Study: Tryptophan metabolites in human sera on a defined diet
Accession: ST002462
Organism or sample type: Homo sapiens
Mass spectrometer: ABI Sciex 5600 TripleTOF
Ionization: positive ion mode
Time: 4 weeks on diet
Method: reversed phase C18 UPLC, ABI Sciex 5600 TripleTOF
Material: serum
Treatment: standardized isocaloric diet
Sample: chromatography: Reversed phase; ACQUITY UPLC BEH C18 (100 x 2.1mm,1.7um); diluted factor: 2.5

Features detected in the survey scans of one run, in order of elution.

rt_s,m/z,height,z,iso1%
743,437.271,2.4e3,-,-
743,122.107,1.3e3,-,-
745,229.169,3.2e4,1,18
745,425.269,9.7e3,-,-
745,403.284,5.6e3,-,-
745,251.154,4.1e3,-,-
745,353.237,2.4e3,-,-
745,253.171,1.8e3,1,18
745,294.278,1.7e3,-,-
745,255.241,1.6e3,-,-
745,313.239,1.5e3,-,-
745,213.172,1.2e3,-,-
745,171.120,1.2e3,-,-
745,312.291,1.0e3,-,-
748,385.271,3.9e3,-,-
750,357.322,1.9e3,1,33
752,469.301,3.7e4,1,28
752,429.303,3.6e4,1,29
752,411.287,4.3e3,-,-
752,389.302,4.0e3,-,-
752,464.345,3.5e3,1,22
752,457.337,1.9e3,-,-
752,373.321,1.7e3,-,-
752,492.380,1.5e3,1,27
752,355.307,1.1e3,-,-
752,497.336,1.0e3,1,36
754,325.237,1.3e5,1,23
754,285.239,1.3e5,1,21
754,303.252,6.8e4,-,-
754,414.352,1.8e4,-,-
754,473.335,7.8e3,-,-
754,199.154,3.3e3,-,-
754,347.223,2.3e3,-,-
754,483.357,1.4e3,-,-
757,334.276,3.2e3,1,33
757,294.278,2.0e3,-,-
757,281.206,1.2e3,-,-
757,241.208,9.8e2,-,-
759,381.273,1.3e3,-,-
761,339.220,6.9e3,-,-
761,299.221,4.1e3,-,-
761,225.174,1.0e3,-,-
764,342.321,4.0e3,2,45
764,487.353,4.0e3,-,-
764,257.205,2.8e3,1,27
766,311.221,8.6e3,-,-
766,411.287,7.2e3,1,23
766,229.170,6.1e3,-,-
766,251.157,6.0e3,-,-
766,243.187,5.5e3,-,-
766,209.140,5.5e3,-,-
766,417.301,4.1e3,1,26
766,378.286,3.5e3,1,28
766,461.334,3.1e3,1,30
766,271.221,2.1e3,-,-
766,250.144,1.1e3,-,-
768,483.319,1.7e4,1,31
768,443.321,1.5e4,1,33
768,371.289,5.2e3,1,34
768,478.361,1.6e3,1,28
771,383.288,9.2e4,1,37
771,343.290,7.0e4,1,26
771,362.307,6.1e3,-,-
771,406.367,5.3e3,-,-
771,241.208,3.1e3,-,-
771,471.356,1.2e3,-,-
773,463.292,5.3e4,-,-
773,339.256,8.1e3,-,-
773,425.305,2.4e3,-,-
775,271.274,7.9e3,-,-
775,356.396,4.8e3,-,-
775,495.321,2.1e3,-,-
775,461.364,1.8e3,1,30
775,338.308,1.8e3,-,-
775,417.336,1.6e3,1,30
775,455.320,1.6e3,1,33
780,357.322,4.7e3,-,-
780,336.292,2.7e3,-,-
782,387.242,2.1e4,-,-
782,339.256,1.6e4,1,29
782,299.257,1.2e4,1,27
782,409.227,1.1e4,-,-
782,317.270,7.3e3,-,-
782,453.304,7.2e3,-,-
782,431.319,7.1e3,-,-
782,267.188,3.4e3,-,-
782,171.119,1.5e3,-,-
782,465.305,1.5e3,-,-
782,227.189,1.5e3,-,-
782,256.257,1.1e3,-,-
784,497.336,5.9e4,1,31
784,457.338,4.9e4,1,29
784,415.264,3.0e4,-,-
784,437.249,2.3e4,-,-
784,492.380,6.3e3,1,29
784,287.220,1.9e3,-,-
784,229.169,1.5e3,-,-
784,343.326,1.0e3,-,-
787,475.351,1.7e4,1,31
787,425.305,9.8e3,1,25
787,403.320,3.7e3,1,22
787,314.307,1.1e3,1,25
787,296.294,1.0e3,1,31
789,385.307,6.5e3,1,24
789,195.123,2.7e3,1,17
789,167.087,2.2e3,-,-
789,249.212,1.1e3,-,-
791,417.338,6.9e3,-,-
791,353.237,6.7e3,-,-
791,440.327,1.7e3,-,-
791,421.273,1.6e3,-,-
794,243.187,3.3e3,-,-
794,423.289,1.8e3,1,23
794,487.353,1.1e3,-,-
796,380.304,2.1e4,-,-
796,397.306,1.6e4,1,24
796,339.256,5.6e3,1,20
796,357.308,5.5e3,-,-
796,375.322,3.1e3,-,-
796,325.239,1.8e3,1,15
796,439.286,1.6e3,-,-
798,471.355,4.0e4,1,24
798,445.336,3.9e4,-,-
798,467.321,3.7e4,-,-
798,489.368,2.7e4,-,-
798,427.323,1.7e4,-,-
800,257.205,9.2e4,1,19
800,279.190,1.8e4,-,-
800,278.281,1.3e4,-,-
800,318.279,1.1e4,1,19
800,171.119,5.3e3,-,-
800,239.192,3.2e3,-,-
800,423.252,2.1e3,-,-
800,491.360,1.6e3,-,-
800,261.252,1.5e3,-,-
800,125.107,1.2e3,-,-
803,475.384,2.2e3,-,-
805,439.321,1.9e4,1,20
805,417.337,9.4e3,-,-
805,399.322,7.1e3,1,24
805,353.272,5.7e3,1,21
805,337.239,4.0e3,-,-
805,437.307,2.4e3,-,-
805,275.194,1.9e3,-,-
805,253.208,1.6e3,-,-
805,414.351,1.3e3,-,-
805,483.355,1.2e3,-,-
805,296.329,1.2e3,1,24
805,432.356,1.1e3,-,-
807,313.275,4.1e3,-,-
807,454.342,2.7e3,-,-
807,316.262,2.6e3,-,-
807,498.373,1.1e3,2,59
807,429.846,1.1e3,-,-
807,451.863,1.1e3,-,-
810,432.326,2.8e3,2,39
810,410.308,2.7e3,2,40
810,294.277,2.1e3,1,29
810,60.048,2.0e3,-,-
810,388.292,2.0e3,-,-
810,367.255,2.0e3,-,-
810,331.304,1.7e3,1,26
810,122.107,1.5e3,-,-
810,415.322,1.5e3,-,-
810,68.016,1.2e3,-,-
810,159.154,1.0e3,-,-
812,307.300,2.6e3,1,14
812,413.189,1.7e3,-,-
812,251.194,1.1e3,-,-
814,485.371,6.0e4,1,49
814,494.386,2.8e4,1,24
814,280.296,2.4e4,-,-
814,229.168,5.6e3,-,-
814,263.267,3.2e3,1,22
814,209.212,2.0e3,-,-
814,415.285,1.9e3,-,-
814,227.225,1.6e3,-,-
821,281.299,4.7e3,1,13
821,339.256,1.1e3,-,-
823,453.339,7.6e3,-,-
823,431.354,3.3e3,-,-
823,408.359,3.0e3,1,26
823,411.323,2.4e3,1,25
823,461.852,1.9e3,2,42
823,425.305,1.7e3,-,-
823,429.427,1.6e3,1,38
823,483.867,1.6e3,-,-
823,458.872,1.4e3,2,63
826,320.294,1.7e4,1,19
826,439.334,4.1e3,2,46
826,257.255,2.4e3,-,-
826,228.222,2.3e3,1,18
826,382.488,2.3e3,1,25
826,436.856,1.6e3,2,58
826,428.340,1.2e3,2,47
826,244.218,1.2e3,-,-
826,245.254,1.0e3,-,-
828,478.354,2.1e4,1,27
828,499.390,1.5e4,-,-
828,417.318,2.3e3,1,9
828,367.290,1.0e3,-,-
830,415.373,1.0e3,-,-
833,495.355,7.6e3,-,-
833,451.323,4.0e3,-,-
833,490.405,1.6e3,-,-
833,336.292,1.4e3,-,-
833,353.273,1.4e3,-,-
835,395.300,1.9e3,2,43
835,373.285,1.4e3,1,16
835,381.271,1.2e3,-,-
835,471.352,1.0e3,3,52
837,496.402,7.7e4,1,27
837,463.290,1.8e3,-,-
837,277.249,1.5e3,-,-
837,295.261,1.5e3,-,-
840,318.279,1.4e4,1,20
840,296.294,1.2e4,1,23
840,490.376,4.6e3,2,45
840,425.341,2.3e3,1,27
840,379.256,2.2e3,-,-
840,487.897,1.9e3,2,68
840,479.384,1.6e3,2,45
840,279.264,1.4e3,1,18
840,385.345,1.1e3,-,-
842,431.369,1.1e4,-,-
842,367.291,8.7e3,1,25
842,241.208,2.7e3,-,-
842,469.374,1.3e3,-,-
844,451.287,2.4e4,1,21
844,430.306,4.0e3,1,23
844,468.359,3.4e3,2,48
844,457.365,1.6e3,2,34
844,465.881,1.3e3,2,59
846,427.322,3.1e3,-,-
846,353.273,2.6e3,-,-
846,343.289,1.4e3,-,-
846,446.844,1.2e3,-,-
846,435.350,1.1e3,2,37
846,443.864,1.0e3,2,65
849,454.350,3.1e3,-,-
849,481.339,2.2e3,-,-
849,459.354,2.1e3,-,-
849,494.831,2.1e3,-,-
851,496.401,1.5e5,-,-
851,497.405,9.5e4,1,27
851,478.390,1.9e3,-,-
851,437.382,1.6e3,-,-
853,476.359,3.6e3,-,-
853,365.181,2.8e3,1,19
853,424.326,2.4e3,2,39
853,313.273,2.3e3,-,-
856,369.396,7.7e4,1,34
856,401.338,3.6e3,1,29
856,410.308,1.8e3,2,46
856,402.311,1.6e3,2,30
856,432.324,1.4e3,-,-
856,281.281,1.3e3,-,-
856,391.405,1.2e3,1,35
858,465.305,5.1e4,1,22
858,443.320,2.3e4,1,23
858,460.349,5.2e3,1,39
858,320.295,3.0e3,-,-
860,335.166,1.8e4,1,29
860,313.182,4.1e3,-,-
860,205.109,3.5e3,-,-
860,149.038,2.0e3,-,-
860,303.268,1.6e3,-,-
860,91.061,1.2e3,-,-
863,485.371,2.5e3,-,-
863,395.288,2.0e3,-,-
863,315.254,1.9e3,-,-
863,314.213,1.9e3,-,-
863,497.885,1.5e3,2,43
863,219.198,1.3e3,-,-
865,480.370,1.0e4,1,23
865,486.390,1.3e3,2,40
865,494.905,1.2e3,2,63
867,284.328,4.8e4,1,27
867,298.309,2.8e3,-,-
867,481.410,2.7e3,-,-
867,371.236,1.8e3,1,24
867,353.221,1.7e3,-,-
867,439.358,1.6e3,1,33
867,415.203,1.6e3,1,19
867,438.353,1.1e3,-,-
869,482.421,1.8e4,1,25
869,465.305,1.1e4,-,-
869,393.274,4.7e3,1,19
869,443.320,4.2e3,-,-
869,475.367,2.7e3,2,53
869,371.288,1.8e3,1,24
869,499.390,1.0e3,-,-
872,301.177,6.3e3,1,19
872,463.291,4.1e3,-,-
872,308.332,2.0e3,1,21
872,348.330,1.9e3,1,30
872,287.235,1.6e3,-,-
874,320.295,7.0e3,-,-
874,280.296,2.6e3,-,-
874,283.274,1.4e3,-,-
874,443.237,1.0e3,-,-
876,395.270,1.7e3,1,31
879,257.277,2.9e3,1,23
879,414.322,2.8e3,-,-
883,447.403,2.1e3,1,33
883,352.288,1.7e3,-,-
883,485.374,1.5e3,-,-
883,464.372,1.3e3,1,31
883,431.334,1.2e3,2,31
883,346.313,1.2e3,-,-
883,447.372,1.1e3,-,-
883,469.387,1.1e3,1,39
883,449.346,9.9e2,1,37
888,479.322,4.3e4,1,28
888,474.366,5.4e3,-,-
890,457.337,2.7e4,1,21
890,347.300,1.2e3,-,-
892,228.258,4.8e3,-,-
892,324.329,1.2e3,-,-
895,395.289,1.3e3,-,-
897,451.222,6.0e3,1,25
897,473.206,2.5e3,-,-
899,352.289,4.1e3,1,20
899,407.291,3.2e3,1,25
909,482.378,1.0e3,-,-
911,493.339,3.4e4,1,35
911,471.355,1.6e4,1,34
911,323.259,1.6e3,-,-
913,328.230,2.4e3,-,-
913,278.281,1.5e3,-,-
918,254.277,1.0e4,1,19
920,310.346,1.4e5,1,27
920,409.307,4.7e3,1,32
920,333.320,3.1e3,1,19
920,293.318,2.8e3,1,20
920,332.332,2.3e3,-,-
920,309.368,1.3e3,-,-
922,416.367,8.9e3,1,31
922,447.402,1.4e3,-,-
922,491.432,1.1e3,1,36
925,349.317,4.7e3,-,-
925,331.303,2.5e3,-,-
925,315.212,2.2e3,1,29
925,389.314,1.5e3,1,32
927,309.241,4.2e3,1,18
927,482.385,2.9e3,-,-
927,315.293,1.3e3,2,50
929,223.194,1.1e3,1,18
932,254.277,3.1e3,-,-
934,312.363,4.0e3,-,-
934,385.340,2.1e3,-,-
934,329.312,1.7e3,-,-
934,122.107,1.6e3,1,15
934,341.307,1.2e3,-,-
934,435.326,1.2e3,1,46
936,421.307,6.4e3,1,25
936,429.372,3.0e3,1,31
936,399.323,2.9e3,-,-
936,473.404,2.8e3,1,22
936,305.280,9.9e2,-,-
941,247.270,5.8e3,1,23
941,199.190,2.0e3,1,15
941,213.208,1.8e3,1,13
941,185.173,1.6e3,1,13
941,227.226,1.4e3,-,-
941,331.303,1.4e3,-,-
941,380.256,1.2e3,-,-
941,171.156,1.1e3,1,17
943,283.296,4.2e4,1,23
943,265.283,2.8e4,1,21
943,451.221,1.1e4,1,21
943,485.372,7.5e3,1,32
943,473.206,3.9e3,1,26
943,423.324,2.2e3,-,-
943,242.275,1.6e3,-,-
943,389.314,1.2e3,-,-
943,349.318,1.2e3,-,-
943,495.191,1.1e3,1,22
943,348.330,1.0e3,-,-
950,280.296,3.9e4,-,-
950,469.448,5.4e3,1,33
950,449.205,4.1e3,1,23
950,491.433,3.7e3,1,30
950,471.191,1.1e3,-,-
955,467.357,1.2e3,-,-
959,399.272,1.2e3,2,42
964,280.296,5.6e4,1,21
964,263.267,6.1e3,1,21
964,245.254,1.6e3,1,29
966,302.281,1.9e3,1,23
966,341.346,1.2e3,1,21
968,310.347,1.3e4,1,25
973,268.295,1.7e3,-,-
975,255.225,2.1e3,2,47
984,283.296,3.9e3,1,20
987,265.283,2.7e3,1,20
989,499.390,2.2e3,-,-
991,336.319,9.7e3,2,46
991,435.326,1.7e3,1,28
998,338.382,5.8e4,1,26
